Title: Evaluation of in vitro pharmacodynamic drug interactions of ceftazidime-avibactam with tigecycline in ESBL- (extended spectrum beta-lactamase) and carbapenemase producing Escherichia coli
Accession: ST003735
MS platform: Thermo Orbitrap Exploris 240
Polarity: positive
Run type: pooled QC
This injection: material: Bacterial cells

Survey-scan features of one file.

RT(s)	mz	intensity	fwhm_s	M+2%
431	313.121	1.6e6	7	-
431	463.216	1.5e6	9	-
431	230.092	1.2e6	13	-
431	356.145	9.6e5	8	-
432	513.281	3.8e6	10	-
432	143.118	3.3e6	6	-
432	523.239	1.7e6	5	-
432	279.125	1.6e6	6	-
432	171.113	1.5e6	6	-
433	70.064	3.1e6	6	-
433	321.168	1.2e6	6	-
433	189.117	7.6e5	13	-
433	228.417	7.0e5	23	-
434	117.074	7.1e6	6	-
434	557.260	5.6e6	6	-
434	280.131	2.0e6	6	-
434	69.784	8.1e5	5	-
435	220.131	1.4e6	10	-
435	568.297	1.2e6	7	-
435	607.308	9.7e5	4	-
435	60.043	9.6e5	7	-
435	301.115	9.2e5	6	-
435	60.044	7.8e5	6	-
435	202.127	6.9e5	9	-
436	106.050	6.5e5	46	-
437	329.182	6.2e6	6	-
437	447.245	5.1e6	6	-
437	692.360	2.6e6	5	-
437	351.164	6.8e5	5	-
437	117.074	7.6e6	12	-
437	357.213	1.7e6	13	-
437	527.282	1.5e6	23	-
437	260.160	1.4e6	5	-
437	276.134	7.6e5	5	-
437	146.081	7.5e5	12	-
438	626.350	5.0e6	5	-
438	571.417	2.8e6	7	-
438	251.114	1.7e6	6	-
438	400.219	1.5e6	7	-
438	69.070	1.3e6	6	-
438	305.113	1.2e6	6	-
438	302.171	1.1e6	22	-
438	468.281	1.1e6	14	-
438	594.360	1.0e6	6	-
438	360.154	8.0e5	6	-
438	827.461	6.7e5	4	-
438	420.201	6.4e5	4	-
438	461.260	6.3e5	11	-
439	272.197	5.2e6	6	-
439	452.190	4.5e6	5	-
439	613.366	2.7e6	5	-
439	87.100	2.3e6	6	-
439	404.227	1.8e6	5	-
439	795.471	1.5e6	5	-
439	285.101	1.4e6	7	-
439	304.169	1.4e6	6	-
439	498.138	8.9e5	4	-
439	383.241	8.5e5	7	-
439	291.155	8.2e5	6	-
439	685.423	7.7e5	4	-
439	221.141	7.3e5	5	-
439	358.208	6.8e5	10	-
440	338.171	3.3e6	6	-
440	303.203	8.8e5	7	-
441	410.203	2.1e6	6	-
441	428.214	1.6e6	6	-
441	173.092	1.4e6	6	-
441	385.219	1.1e6	6	-
441	175.090	9.0e5	7	-
441	274.176	8.8e5	11	-
442	283.126	2.8e6	7	-
442	331.208	1.2e6	6	-
442	225.123	1.2e6	8	-
442	373.208	9.2e5	7	-
442	521.281	6.6e5	7	-
442	292.129	6.5e5	5	-
443	197.128	2.9e6	7	-
443	409.172	2.7e6	11	-
443	330.060	2.6e6	5	-
443	242.150	8.8e5	7	-
443	365.182	8.0e5	6	-
443	353.182	7.5e5	9	-
443	550.308	6.2e5	7	-
444	471.256	3.1e6	13	12
444	404.179	1.5e6	6	-
444	500.355	9.6e5	6	-
444	475.239	8.6e5	7	-
444	594.313	7.7e5	4	-
444	499.214	7.3e5	5	-
444	642.333	6.6e5	5	-
444	506.333	6.1e5	6	-
445	401.287	2.8e6	7	-
445	526.323	2.4e6	10	-
445	493.238	1.1e6	6	-
445	612.334	9.4e5	21	-
445	154.086	7.7e5	12	-
445	452.214	6.8e5	7	-
446	460.313	4.8e6	6	-
446	136.076	4.5e6	4	-
446	371.229	2.1e6	7	-
446	440.214	1.7e6	6	-
446	74.060	1.4e6	3	-
446	313.121	1.4e6	6	-
446	502.287	8.7e5	5	-
446	387.140	7.6e5	5	-
447	581.329	3.3e6	4	-
447	312.153	2.9e6	5	-
447	509.211	2.8e6	5	-
447	489.303	2.3e6	4	-
447	299.100	2.1e6	5	-
447	143.081	1.4e6	7	-
447	271.153	1.0e6	5	-
447	454.302	1.0e6	23	-
447	373.281	8.9e5	15	-
447	425.179	7.3e5	5	-
447	332.181	6.9e5	8	-
447	211.108	6.4e5	6	-
448	201.123	7.0e6	6	-
448	183.084	6.6e6	8	-
448	452.190	2.8e6	6	-
448	376.127	2.4e6	4	-
448	400.208	2.1e6	6	-
448	438.174	1.0e6	4	-
448	291.074	8.4e5	3	-
448	275.139	7.2e5	7	-
448	565.238	6.8e5	4	-
448	507.211	6.5e5	5	-
448	351.077	6.1e5	6	-
449	183.113	4.9e6	6	-
449	366.082	2.7e6	4	-
449	182.076	6.2e5	8	-
450	513.172	6.0e6	4	-
450	622.164	3.6e6	4	-
450	346.197	2.4e6	6	-
450	483.161	1.7e6	4	-
450	384.153	6.7e5	6	-
450	345.144	8.0e6	6	-
450	188.101	3.0e6	11	-
450	521.117	1.7e6	3	-
450	433.219	1.4e6	6	-
450	490.146	7.4e5	6	-
450	514.075	6.7e5	6	-
451	136.076	6.0e6	8	-
451	323.057	3.8e6	6	6
451	147.044	2.0e6	11	-
451	123.044	1.8e6	11	-
451	119.049	1.0e6	11	-
451	171.075	7.0e5	11	-
452	420.153	4.9e6	7	7
452	333.084	2.5e6	5	-
452	440.166	2.0e6	5	-
452	555.133	1.7e6	5	-
452	284.101	1.4e6	5	-
452	517.177	1.4e6	4	-
452	210.064	1.3e6	5	-
452	62.060	1.2e6	9	-
452	371.040	7.7e5	5	-
453	335.004	5.6e6	6	14
453	382.137	4.9e6	5	7
453	259.092	3.2e6	6	-
453	458.109	1.4e6	6	11
453	297.048	9.9e5	5	-
453	593.089	9.8e5	4	-
453	420.093	8.9e5	5	-
453	477.022	6.6e5	5	-
454	372.960	1.7e6	6	20
455	87.044	1.5e6	5	-
455	86.060	9.8e5	6	-
455	122.924	9.3e5	7	-
456	104.071	5.1e6	4	-
456	570.324	1.8e6	6	-
456	379.007	6.4e5	6	-
457	435.271	7.8e6	6	4
457	407.265	6.5e6	7	3
457	281.101	4.8e6	4	6
457	292.117	2.9e6	3	-
457	164.092	1.5e6	3	-
457	445.221	1.5e6	5	-
457	400.201	1.5e6	4	-
457	239.154	1.4e6	5	-
457	473.227	1.2e6	5	-
457	247.129	8.5e5	4	-
457	146.081	8.4e5	5	-
457	439.243	7.7e5	5	-
458	265.035	1.7e6	5	-
458	254.161	9.7e5	6	-
458	144.102	7.0e5	12	-
459	338.171	7.6e5	5	-
461	275.208	4.5e6	24	-
461	90.055	2.3e6	14	-
461	404.169	1.5e6	6	-
461	411.237	1.0e6	6	-
462	233.149	6.5e6	7	-
462	289.062	4.0e6	4	-
462	509.212	1.9e6	5	-
462	592.248	7.7e5	5	-
463	366.213	7.2e6	12	-
463	420.153	2.4e6	6	5
463	328.127	1.2e6	6	-
463	427.255	1.2e6	6	-
464	454.302	2.0e6	19	-
464	120.065	2.0e6	11	-
464	571.265	1.9e6	7	-
464	303.202	1.6e6	7	-
464	500.355	1.4e6	7	-
464	471.256	8.6e5	8	-
464	233.095	8.6e5	5	-
464	190.053	8.2e5	5	-
464	554.292	1.6e6	11	-
464	447.245	1.5e6	5	-
464	555.386	1.4e6	12	-
464	373.208	9.2e5	6	-
464	740.392	7.1e5	9	-
465	225.098	6.6e6	7	-
465	173.128	2.8e6	6	-
465	290.171	2.2e6	7	-
465	201.123	1.8e6	9	-
465	400.208	1.2e6	9	-
465	215.127	9.5e5	5	-
466	199.108	1.6e6	7	-
466	300.203	1.5e6	7	-
466	277.085	1.3e6	7	-
466	143.081	1.3e6	7	-
466	173.092	1.1e6	7	-
466	462.198	1.0e6	6	-
468	272.197	2.6e6	10	-
468	259.153	9.3e5	5	-
469	405.213	3.8e6	13	-
469	120.081	2.3e6	40	-
469	120.065	2.0e6	25	-
469	246.145	1.6e6	6	-
469	452.190	9.2e5	6	-
469	129.102	6.7e5	7	-
469	721.387	6.7e5	15	-
470	570.324	4.4e6	8	-
470	364.198	1.2e6	6	-
470	424.208	7.0e5	6	-
470	157.097	6.8e5	6	-
471	230.150	4.2e6	6	-
471	359.265	2.9e6	16	-
471	341.182	2.5e6	6	-
471	227.655	9.4e5	20	-
471	116.068	7.1e5	16	-
471	271.153	6.8e5	6	-
472	302.171	1.3e6	6	-
473	222.076	2.5e6	6	-
473	778.408	8.2e5	12	-
473	572.329	6.8e5	6	-
473	412.182	6.2e5	5	-
474	483.292	6.6e6	8	5
474	428.214	2.9e6	6	-
474	719.418	1.1e6	5	-
474	398.169	8.3e5	6	-
474	213.160	8.1e5	6	-
474	148.097	6.8e5	8	-
475	546.313	1.2e6	5	-
475	352.154	6.7e5	11	-
475	260.160	6.5e5	8	-
475	461.260	6.3e5	5	-
476	305.134	8.8e5	10	-
476	143.118	7.7e5	7	-
477	72.081	7.4e6	18	-
477	90.055	2.1e6	21	-
477	598.330	1.2e6	11	-
477	378.169	6.2e5	6	-
479	277.118	2.9e6	6	-
479	535.251	2.2e6	15	-
479	879.456	1.5e6	10	-
479	674.350	7.4e5	10	-
480	175.108	5.7e6	5	-
480	188.105	3.3e6	4	-
480	290.171	2.7e6	6	-
480	129.102	1.0e6	6	-
480	447.245	6.4e5	4	-
481	217.082	5.4e6	4	-
481	344.181	3.0e6	16	-
481	385.124	2.2e6	5	-
481	341.134	1.3e6	5	-
482	187.111	2.5e6	5	109
482	187.113	1.3e6	9	-
482	336.053	6.1e5	9	-
483	338.050	1.1e6	10	-
483	713.066	1.0e6	10	-
483	715.063	7.8e5	10	-
483	340.047	7.3e5	10	-
484	74.060	1.3e6	28	-
484	711.069	9.8e5	9	-
485	285.047	8.2e5	10	-
485	495.211	6.1e5	6	-
486	146.081	1.0e6	10	-
486	292.129	8.5e5	9	-
486	182.048	6.8e5	5	-
487	305.134	5.9e6	5	-
487	277.085	5.0e6	7	5
487	424.208	7.7e5	7	-
487	291.170	7.4e5	11	-
488	185.092	1.4e6	6	-
488	197.128	8.1e5	10	-
488	258.108	1.5e6	6	-
488	211.144	1.2e6	11	-
488	241.154	1.1e6	13	-
488	229.118	1.1e6	15	-
488	359.265	1.1e6	6	-
488	227.139	8.9e5	13	-
488	400.208	8.3e5	6	-
488	259.165	6.9e5	10	-
488	247.111	6.4e5	12	-
488	279.170	6.0e5	12	-
489	257.149	3.9e6	11	-
489	199.108	1.3e6	8	-
489	239.139	8.8e5	10	-
489	447.245	6.9e5	6	-
490	269.161	6.7e6	6	4
490	122.081	6.0e6	10	-
490	251.106	4.7e6	6	-
490	174.087	4.2e6	6	9
490	182.081	3.9e6	18	-
490	130.050	3.5e6	9	-
490	253.118	3.2e6	6	-
490	230.150	3.0e6	8	-
490	357.213	3.0e6	19	-
490	267.101	2.6e6	11	-
490	169.097	1.6e6	6	-
490	401.287	1.5e6	6	-
490	320.181	1.3e6	6	-
490	225.123	1.2e6	12	-
490	336.159	1.2e6	6	-
490	531.277	1.2e6	6	-
490	267.108	1.1e6	6	-
490	213.087	1.1e6	7	-
490	205.064	1.0e6	5	-
490	291.134	9.9e5	10	14
490	582.287	8.5e5	5	-
490	322.139	8.4e5	6	-
490	527.282	8.0e5	6	-
490	148.060	8.0e5	10	-
490	102.055	7.8e5	9	-
490	223.074	6.2e5	5	-
490	462.198	6.2e5	4	-
491	291.097	1.2e6	3	-
491	410.203	1.1e6	4	-
491	171.076	9.2e5	6	-
491	127.050	7.0e5	10	-
492	283.126	6.8e5	5	-
493	299.960	1.5e6	4	-
493	279.131	1.4e6	4	-
493	242.938	1.0e6	3	-
493	319.171	9.2e5	3	-
493	297.189	8.9e5	3	-
493	233.087	8.7e5	3	-
493	265.116	8.6e5	4	-
493	423.269	6.5e5	4	-
494	174.014	7.1e6	5	-
494	162.998	3.2e6	4	-
494	309.988	2.9e6	4	-
494	184.980	2.0e6	4	-
494	548.827	1.9e6	9	14
494	252.967	1.4e6	4	-
494	263.098	1.2e6	5	-
494	445.963	8.6e5	5	-
494	377.976	8.4e5	5	-
495	352.897	7.7e6	8	31
495	556.859	6.9e6	7	-
495	624.846	5.4e6	7	32
495	692.834	4.3e6	7	27
495	160.034	3.6e6	9	-
495	546.831	2.7e6	9	-
495	614.818	2.4e6	8	59
495	682.805	2.2e6	7	-
495	176.066	2.1e6	8	-
495	558.856	2.1e6	7	-
495	750.792	1.6e6	7	62
495	284.910	1.2e6	9	-
495	818.779	9.3e5	7	-
495	762.818	8.0e5	6	-
496	634.875	6.6e6	6	4
496	702.862	4.7e6	6	5
496	294.939	3.8e6	7	-
496	770.850	3.0e6	6	-
496	828.808	1.8e6	6	31
496	296.009	1.5e6	7	-
496	896.796	7.3e5	6	-
496	312.040	6.6e5	7	-
497	838.837	1.8e6	6	-
497	64.016	1.8e6	15	-
498	760.821	2.7e6	7	-
498	684.802	1.3e6	8	18
498	134.019	6.5e5	8	-
499	210.050	6.7e5	9	-
500	478.843	2.9e6	9	-
500	480.840	1.9e6	9	-
500	395.077	1.0e6	6	-
500	463.065	6.5e5	6	-
501	410.856	4.3e6	11	62
501	327.090	1.8e6	6	-
501	536.802	1.5e6	6	101
501	344.866	1.5e6	7	-
501	604.789	1.1e6	6	-
501	606.786	1.1e6	10	-
501	674.773	8.2e5	10	-
